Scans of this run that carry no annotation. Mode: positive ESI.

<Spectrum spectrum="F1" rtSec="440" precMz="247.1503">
<m_z>83.026 107.029 124.057 125.062 134.068 148.061 149.065 165.088 189.091</m_z>
<y>3 5 100 5 3 30 4 14 4</y>
</Spectrum>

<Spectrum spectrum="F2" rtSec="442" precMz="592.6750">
<m_z>210.127 284.317 592.675</m_z>
<y>1 1 100</y>
</Spectrum>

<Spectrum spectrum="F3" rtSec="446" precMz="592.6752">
<m_z>284.318 340.384 590.662 592.675</m_z>
<y>1 1 1 100</y>
</Spectrum>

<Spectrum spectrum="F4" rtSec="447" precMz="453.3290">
<m_z>187.015 188.017 191.158 193.060 205.026 226.199 450.400 451.261 453.328</m_z>
<y>100 12 2 2 8 5 2 3 13</y>
</Spectrum>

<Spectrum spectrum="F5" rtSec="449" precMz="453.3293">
<m_z>109.070 135.088 170.989 186.896 187.015 188.019 189.019 191.162 205.029 209.170 226.197 227.200 270.302 450.408 453.331</m_z>
<y>2 3 2 2 100 13 5 2 7 6 10 3 2 3 11</y>
</Spectrum>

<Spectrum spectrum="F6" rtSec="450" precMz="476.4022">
<m_z>80.913 152.979 248.184 473.392 474.345 476.404</m_z>
<y>9 8 6 5 8 100</y>
</Spectrum>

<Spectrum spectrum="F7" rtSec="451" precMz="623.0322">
<m_z>287.934 289.930 291.926 331.944 351.950 353.946 393.963 395.959 413.971 415.966 455.983 457.981 475.989 477.985 478.983 540.003 541.004 558.015 623.032</m_z>
<y>4 7 4 11 7 5 18 4 11 12 17 5 17 33 4 86 10 29 100</y>
</Spectrum>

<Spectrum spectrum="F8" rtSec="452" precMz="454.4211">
<m_z>83.050 97.030 97.069 100.042 109.070 111.085 121.071 128.077 135.090 136.982 140.091 165.065 187.014 191.158 192.162 209.168 210.178 226.200 227.198 452.423</m_z>
<y>8 7 7 7 8 12 7 6 14 5 6 7 21 31 5 25 8 100 10 14</y>
</Spectrum>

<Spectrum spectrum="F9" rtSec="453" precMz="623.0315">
<m_z>287.935 289.932 290.914 331.944 351.951 353.947 373.959 393.963 395.960 413.971 415.965 455.983 457.978 475.989 477.985 478.983 540.004 541.008 558.015 559.018 620.703 623.031</m_z>
<y>4 5 3 10 8 4 4 19 4 12 10 17 6 17 32 3 81 9 28 5 5 100</y>
</Spectrum>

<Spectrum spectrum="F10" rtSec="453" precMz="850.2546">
<m_z>73.009 167.031 223.045 224.045 225.027 239.077 281.038 284.996 297.069 299.048 300.048 301.046 341.007 355.061 356.061 357.060 359.019 360.020 361.023 371.092 372.093 373.080 415.026 429.081 430.083 431.079 445.115 446.118</m_z>
<y>5 8 22 6 9 5 7 16 10 37 10 5 8 100 35 19 34 10 7 41 14 5 5 26 10 5 16 4</y>
</Spectrum>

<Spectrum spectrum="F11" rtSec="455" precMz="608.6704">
<m_z>282.301 296.319 297.322 298.323 300.315 301.318 324.352 338.369 352.385 353.388 354.393 356.379 357.381 590.659 591.662 592.667 606.659 608.671</m_z>
<y>1 23 5 1 2 1 1 1 21 7 1 2 1 7 3 1 1 100</y>
</Spectrum>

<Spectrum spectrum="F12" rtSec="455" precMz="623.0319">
<m_z>287.935 289.929 329.947 331.942 351.950 353.945 393.963 413.970 415.967 455.981 457.979 475.989 477.985 478.982 540.004 541.005 558.015 559.018 620.708 623.031</m_z>
<y>3 5 3 9 5 4 17 11 10 14 5 16 27 4 76 8 26 4 5 100</y>
</Spectrum>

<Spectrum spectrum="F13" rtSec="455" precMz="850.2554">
<m_z>167.030 223.045 224.045 225.025 281.037 284.995 297.069 299.048 300.050 301.045 341.008 342.009 355.060 356.061 357.059 358.058 359.020 360.021 361.019 371.092 372.093 373.085 415.030 429.083 430.084 431.080 445.114 446.116</m_z>
<y>7 17 5 10 7 16 10 34 11 4 10 4 100 35 24 4 38 10 6 36 13 7 4 22 11 8 11 6</y>
</Spectrum>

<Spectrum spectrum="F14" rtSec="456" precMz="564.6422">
<m_z>81.036 282.269 310.303 310.336 312.352 561.396 561.474 562.394 562.489 564.642</m_z>
<y>1 2 1 1 1 2 1 2 1 100</y>
</Spectrum>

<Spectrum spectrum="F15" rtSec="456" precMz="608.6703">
<m_z>282.301 296.319 297.322 298.326 300.314 301.318 324.352 338.368 352.384 353.388 354.392 356.380 357.383 590.660 591.663 592.666 606.656 606.685 608.670</m_z>
<y>1 23 5 1 3 1 1 1 22 6 1 2 1 7 3 1 1 1 100</y>
</Spectrum>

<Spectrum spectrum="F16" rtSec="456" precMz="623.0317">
<m_z>289.931 331.942 351.949 393.964 413.971 415.966 455.982 457.977 475.990 477.985 540.004 541.007 558.016 620.704 623.031</m_z>
<y>5 8 5 16 11 11 15 4 17 31 80 9 27 5 100</y>
</Spectrum>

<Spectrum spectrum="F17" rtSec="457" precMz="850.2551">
<m_z>167.032 223.044 224.047 225.027 239.078 281.036 284.996 285.994 297.071 299.049 300.052 301.047 341.008 355.060 356.061 357.059 359.019 360.020 361.018 371.092 372.093 373.085 415.031 429.081 430.083 431.085 445.115 446.115</m_z>
<y>7 19 5 7 4 7 17 4 8 31 9 4 6 100 35 18 37 9 5 35 12 7 5 23 11 4 10 4</y>
</Spectrum>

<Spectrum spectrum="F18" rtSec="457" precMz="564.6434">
<m_z>109.069 197.056 267.254 282.269 282.304 283.279 299.294 310.332 312.347 561.390 561.584 562.628 564.642</m_z>
<y>1 1 1 1 1 1 1 1 2 1 1 1 100</y>
</Spectrum>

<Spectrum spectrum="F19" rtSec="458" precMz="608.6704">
<m_z>282.302 296.319 297.322 298.327 300.314 301.316 324.353 338.369 352.385 353.388 354.395 356.379 357.384 590.659 591.664 592.667 606.657 608.670</m_z>
<y>1 22 5 1 3 1 1 1 22 6 1 3 1 7 3 1 1 100</y>
</Spectrum>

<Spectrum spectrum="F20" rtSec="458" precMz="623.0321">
<m_z>289.931 331.943 351.950 393.964 395.962 413.969 415.965 455.982 457.979 475.989 477.986 540.004 541.008 558.016 620.707 623.031</m_z>
<y>5 8 7 15 4 10 11 15 5 16 34 83 9 27 5 100</y>
</Spectrum>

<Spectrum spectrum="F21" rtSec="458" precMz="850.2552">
<m_z>149.019 167.032 223.045 224.045 225.024 281.037 284.996 285.996 297.069 299.049 300.050 301.047 341.008 355.060 356.061 357.060 359.019 360.020 361.017 371.092 372.094 373.085 415.030 429.082 430.083 431.080 445.116 446.116</m_z>
<y>5 7 19 5 6 7 17 5 9 37 10 6 8 100 30 17 34 11 7 36 13 8 4 23 10 6 9 5</y>
</Spectrum>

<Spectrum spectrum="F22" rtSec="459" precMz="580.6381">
<m_z>268.285 269.290 272.281 296.319 297.323 300.313 301.320 310.335 324.352 325.357 328.345 352.383 353.388 356.385 562.626 563.630 564.634 578.657 580.638</m_z>
<y>6 2 1 16 4 2 1 1 14 3 2 6 2 1 6 3 1 26 100</y>
</Spectrum>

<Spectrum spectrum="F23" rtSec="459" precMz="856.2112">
<m_z>223.047 224.047 225.038 281.039 284.999 285.997 286.997 299.051 300.051 301.047 355.060 356.061 357.058 358.058 359.018 360.022 361.018 362.016 371.092 372.094 373.091 374.090 429.083 430.083 431.081 432.082 447.116 856.212</m_z>
<y>11 8 6 5 9 6 6 18 15 16 33 34 39 17 18 9 14 6 8 10 14 7 5 6 10 6 4 100</y>
</Spectrum>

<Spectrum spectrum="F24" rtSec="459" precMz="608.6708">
<m_z>282.300 296.318 297.322 298.327 300.313 301.317 324.352 338.369 352.385 353.388 354.392 356.379 590.660 591.664 592.670 606.659 608.670</m_z>
<y>1 21 5 1 3 1 1 1 20 5 1 2 7 3 1 1 100</y>
</Spectrum>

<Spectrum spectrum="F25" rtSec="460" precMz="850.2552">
<m_z>149.020 167.031 223.045 224.045 225.025 239.079 281.038 284.996 285.997 297.070 299.049 300.050 301.047 341.008 355.061 356.061 357.059 359.019 360.020 361.018 371.092 372.093 373.083 415.029 429.083 430.083 431.081 445.115</m_z>
<y>5 6 20 4 8 5 8 15 5 7 31 9 5 6 100 35 19 34 11 7 36 12 8 5 25 11 5 10</y>
</Spectrum>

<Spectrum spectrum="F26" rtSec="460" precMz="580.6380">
<m_z>268.285 269.287 282.304 296.318 297.320 300.316 310.337 324.350 325.355 326.362 328.348 352.384 353.388 356.381 562.628 563.628 564.650 578.523 578.658 580.639</m_z>
<y>6 1 1 15 3 2 1 15 4 1 2 6 1 1 9 3 1 1 26 100</y>
</Spectrum>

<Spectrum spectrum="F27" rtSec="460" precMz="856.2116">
<m_z>73.009 223.046 224.046 225.042 284.995 285.997 286.996 299.051 300.051 301.049 302.046 355.061 356.061 357.059 358.059 359.018 359.057 360.021 361.019 362.016 371.091 372.094 373.092 374.090 430.082 431.084 432.081 856.211</m_z>
<y>5 11 6 8 8 5 5 21 12 10 5 35 31 40 17 14 7 12 10 6 11 10 15 5 5 11 6 100</y>
</Spectrum>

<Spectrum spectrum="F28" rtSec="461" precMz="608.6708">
<m_z>282.303 296.319 297.322 298.324 300.314 301.318 324.352 338.368 352.385 353.388 354.389 356.381 357.384 590.659 591.664 592.665 606.658 608.670</m_z>
<y>1 22 5 1 2 1 1 1 22 5 1 2 1 7 3 1 1 100</y>
</Spectrum>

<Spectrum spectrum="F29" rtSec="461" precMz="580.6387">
<m_z>268.286 269.288 272.282 282.303 296.319 297.321 300.314 310.336 324.351 325.355 326.364 328.349 338.370 352.385 353.387 562.628 563.630 564.635 578.554 578.657 580.638</m_z>
<y>8 1 1 1 16 4 2 1 15 4 1 2 1 6 1 8 3 1 1 27 100</y>
</Spectrum>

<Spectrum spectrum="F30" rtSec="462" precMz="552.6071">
<m_z>282.301 296.319 297.320 298.331 300.315 534.595 535.591 550.627 552.606</m_z>
<y>4 56 14 3 5 7 3 100 89</y>
</Spectrum>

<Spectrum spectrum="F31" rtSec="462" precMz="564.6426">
<m_z>254.269 282.293 310.298 561.393 561.588 562.361 562.445 562.495 562.571 564.644</m_z>
<y>1 1 1 1 1 1 1 1 1 100</y>
</Spectrum>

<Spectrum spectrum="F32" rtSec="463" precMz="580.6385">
<m_z>268.285 269.288 272.282 282.305 296.319 297.324 298.324 300.312 301.314 310.336 324.351 325.356 326.357 328.346 338.365 352.384 353.388 356.383 562.625 563.631 578.656 580.638</m_z>
<y>8 2 1 1 17 5 1 3 1 2 21 6 1 3 1 8 2 1 7 3 28 100</y>
</Spectrum>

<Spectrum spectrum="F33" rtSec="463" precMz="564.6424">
<m_z>282.268 561.390 561.448 562.411 562.584 562.626 564.643</m_z>
<y>1 2 1 1 1 1 100</y>
</Spectrum>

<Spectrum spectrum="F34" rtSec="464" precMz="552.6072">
<m_z>296.319 297.322 300.311 491.439 534.595 550.627 552.606</m_z>
<y>38 8 4 3 8 100 76</y>
</Spectrum>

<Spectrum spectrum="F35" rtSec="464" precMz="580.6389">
<m_z>268.286 269.287 272.279 282.304 296.319 297.321 300.312 310.335 324.352 325.356 328.346 352.385 353.388 562.627 563.632 564.623 578.657 580.638</m_z>
<y>8 2 1 1 21 6 3 1 18 6 2 7 2 8 3 1 30 100</y>
</Spectrum>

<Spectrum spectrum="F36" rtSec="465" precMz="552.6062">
<m_z>282.303 296.319 297.322 298.329 300.315 355.062 534.596 550.492 550.625 552.607</m_z>
<y>2 55 9 4 4 2 9 2 100 78</y>
</Spectrum>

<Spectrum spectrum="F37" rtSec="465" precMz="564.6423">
<m_z>254.266 284.323 293.122 561.395 561.579 562.327 562.628 564.644</m_z>
<y>1 1 1 2 2 1 1 100</y>
</Spectrum>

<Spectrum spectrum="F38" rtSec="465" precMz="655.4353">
<m_z>123.013 255.121 443.299 445.267 446.270 460.289 461.293 462.300 478.300 479.312 491.451 653.343 655.434</m_z>
<y>2 2 2 25 6 83 21 3 3 2 3 2 100</y>
</Spectrum>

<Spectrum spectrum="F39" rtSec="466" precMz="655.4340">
<m_z>255.120 417.230 418.245 445.267 446.270 447.272 460.291 461.297 462.299 478.303 491.439 655.433</m_z>
<y>3 4 2 25 6 3 85 32 4 3 3 100</y>
</Spectrum>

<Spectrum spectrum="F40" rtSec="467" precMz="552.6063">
<m_z>296.319 297.323 298.326 300.314 324.349 534.595 535.598 550.627 552.607</m_z>
<y>46 12 3 5 3 8 3 100 87</y>
</Spectrum>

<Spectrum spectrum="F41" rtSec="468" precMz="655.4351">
<m_z>417.236 443.276 445.267 446.272 460.290 461.294 462.295 478.296 652.702 655.434</m_z>
<y>2 2 26 6 89 27 3 3 2 100</y>
</Spectrum>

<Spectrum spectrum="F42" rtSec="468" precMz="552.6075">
<m_z>296.318 297.322 300.313 534.594 535.597 550.626 552.606</m_z>
<y>44 10 7 7 4 100 79</y>
</Spectrum>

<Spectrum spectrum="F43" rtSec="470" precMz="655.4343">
<m_z>228.125 307.108 417.239 443.285 445.267 446.274 448.281 460.290 461.296 462.293 478.301 655.435</m_z>
<y>6 3 7 5 23 9 3 80 29 6 4 100</y>
</Spectrum>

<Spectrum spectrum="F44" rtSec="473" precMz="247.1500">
<m_z>83.027 107.028 124.057 125.063 148.061 149.064 165.089 189.089</m_z>
<y>4 11 100 4 26 2 11 2</y>
</Spectrum>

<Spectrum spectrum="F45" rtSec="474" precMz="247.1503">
<m_z>83.023 107.029 108.031 124.058 125.062 148.061 165.090</m_z>
<y>2 10 2 100 6 25 11</y>
</Spectrum>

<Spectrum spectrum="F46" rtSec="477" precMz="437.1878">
<m_z>100.079 114.096 193.063 221.096 263.147 435.206 435.316 437.188</m_z>
<y>15 13 6 5 5 7 5 100</y>
</Spectrum>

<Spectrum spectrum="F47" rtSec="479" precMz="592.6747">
<m_z>284.318 340.382 592.676</m_z>
<y>1 1 100</y>
</Spectrum>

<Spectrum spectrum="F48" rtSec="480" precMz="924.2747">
<m_z>149.021 167.032 223.046 225.028 239.078 281.037 284.996 297.068 299.050 300.051 301.048 341.010 355.061 356.061 357.059 359.020 360.019 361.017 371.092 372.093 373.087 415.040 416.031 429.083 430.085 431.080 445.114 503.103</m_z>
<y>5 10 16 8 7 4 19 7 29 10 4 6 100 32 20 26 10 9 48 17 10 5 4 38 16 8 10 4</y>
</Spectrum>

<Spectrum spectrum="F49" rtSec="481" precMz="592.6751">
<m_z>284.319 340.384 592.675</m_z>
<y>1 1 100</y>
</Spectrum>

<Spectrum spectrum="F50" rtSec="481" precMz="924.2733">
<m_z>73.009 167.030 223.045 225.027 239.078 281.035 284.997 297.072 299.050 300.051 301.046 341.008 355.060 356.061 357.058 359.020 360.022 361.022 371.092 372.095 373.082 415.027 429.082 430.083 431.083 445.115 446.119 503.104</m_z>
<y>7 9 19 7 5 6 9 7 33 11 8 8 100 30 22 39 17 5 52 15 10 5 38 16 9 14 6 5</y>
</Spectrum>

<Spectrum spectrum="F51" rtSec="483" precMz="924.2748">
<m_z>149.019 167.032 223.045 225.023 281.039 284.996 297.070 299.049 300.051 301.045 341.006 355.060 356.060 357.057 358.060 359.018 360.020 361.018 371.092 372.092 373.088 415.031 429.081 430.084 431.079 445.115 446.113 503.104</m_z>
<y>4 5 15 5 5 16 10 26 8 6 7 100 36 20 5 36 11 8 39 13 8 4 31 16 10 13 5 3</y>
</Spectrum>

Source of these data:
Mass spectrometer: impact HD
Run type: blank
Study: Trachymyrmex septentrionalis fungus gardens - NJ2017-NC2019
